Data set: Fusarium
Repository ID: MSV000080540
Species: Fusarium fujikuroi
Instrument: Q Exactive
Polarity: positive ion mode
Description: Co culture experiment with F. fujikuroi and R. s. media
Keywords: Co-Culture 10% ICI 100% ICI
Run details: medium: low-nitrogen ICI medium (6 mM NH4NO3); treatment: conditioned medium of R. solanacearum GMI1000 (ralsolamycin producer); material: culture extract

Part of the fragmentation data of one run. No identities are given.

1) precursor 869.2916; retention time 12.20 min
# ++++ 60-100%
389.0631 / 503.2171
# +++ 25-60%
504.2216
# ++ 5-25%
135.0808 / 390.0666 / 467.2413 / 468.2437 / 505.2155
# + 0-5%
173.0965 / 184.0738

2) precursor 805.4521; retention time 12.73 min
# ++++ 60-100%
135.0809
# +++ 25-60%
209.1175 / 325.1801
# ++ 5-25%
136.0842 / 147.0807 / 173.0963 / 191.1070 / 210.1210 / 281.1749 / 326.1838 / 493.2580
# + 0-5%
71.0867 / 73.0658 / 120.9665 / 164.0083 / 263.1635 / 457.2392 / 494.2614

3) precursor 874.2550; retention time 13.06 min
# ++++ 60-100%
311.0553 / 411.1076
# +++ 25-60%
339.0501
# ++ 5-25%
312.0586 / 313.0706 / 340.0538 / 357.0609 / 383.1124 / 412.1108
# + 0-5%
100.1130 / 101.0606 / 329.0665 / 384.1146

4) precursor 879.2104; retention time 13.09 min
# ++++ 60-100%
451.1004
# +++ 25-60%
333.0373 / 351.0475 / 379.0426 / 433.0899 / 452.1034
# ++ 5-25%
334.0417 / 352.0513 / 361.0323 / 380.0461 / 405.0938 / 434.0940
# + 0-5%
117.0549 / 135.0806 / 311.0548 / 312.0582 / 335.0515 / 362.0352

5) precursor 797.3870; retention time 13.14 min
# ++++ 60-100%
797.3870
# + 0-5%
57.0711 / 71.0866 / 81.0709 / 85.1022 / 93.0709 / 95.0864 / 135.0808 / 655.5665 / 657.5823

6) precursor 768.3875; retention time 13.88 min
# ++++ 60-100%
135.0809 / 227.0834
# ++ 5-25%
136.0842 / 173.0963 / 191.1071 / 209.1175 / 228.0867 / 229.0804 / 281.1750 / 325.1799 / 341.3051 / 493.2582 / 511.2249 / 512.2281
# + 0-5%
95.0863 / 326.1840 / 513.2230 / 627.5338

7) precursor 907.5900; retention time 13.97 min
# ++++ 60-100%
487.3394
# +++ 25-60%
488.3428
# ++ 5-25%
443.2404 / 444.2439
# + 0-5%
489.3452

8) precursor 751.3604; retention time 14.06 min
# ++++ 60-100%
135.0809
# +++ 25-60%
227.0834
# ++ 5-25%
136.0842 / 173.0965 / 191.1071 / 209.1175 / 228.0869 / 229.0805 / 325.1801
# + 0-5%
73.0658 / 81.0709 / 95.0864 / 107.0496 / 161.0962 / 184.0742 / 326.1824 / 493.2574 / 511.2244

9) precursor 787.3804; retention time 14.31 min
# ++++ 60-100%
184.0737 / 787.3815
# ++ 5-25%
86.0974
# + 0-5%
57.0708 / 71.0865 / 86.0609 / 87.0448 / 89.0601 / 105.0705 / 125.0002 / 135.0808 / 185.0776 / 487.3396

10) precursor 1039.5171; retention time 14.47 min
# ++++ 60-100%
1039.5175
# ++ 5-25%
576.3660 / 577.3686
# + 0-5%
135.0816 / 170.1272 / 227.1427 / 295.0078 / 437.2984 / 446.8116 / 451.0967 / 573.3359 / 656.1281 / 720.5536 / 964.7043

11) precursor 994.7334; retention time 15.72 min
# ++++ 60-100%
459.3258
# +++ 25-60%
105.0706 / 411.3258 / 460.3287 / 477.3363
# ++ 5-25%
319.2420 / 337.2523 / 355.2637 / 412.3287 / 429.3365 / 478.3387
# + 0-5%
213.1637 / 227.0827 / 245.1535 / 338.2563 / 349.2152 / 430.3394 / 461.3327

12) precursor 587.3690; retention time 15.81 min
# ++++ 60-100%
427.2953
# +++ 25-60%
409.2847 / 428.2986
# ++ 5-25%
410.2879 / 469.3060 / 515.3113 / 587.3677
# + 0-5%
87.0448 / 89.0605 / 105.0704 / 243.1855 / 271.1795 / 371.2313 / 429.3003 / 499.3472 / 516.3147 / 527.3340
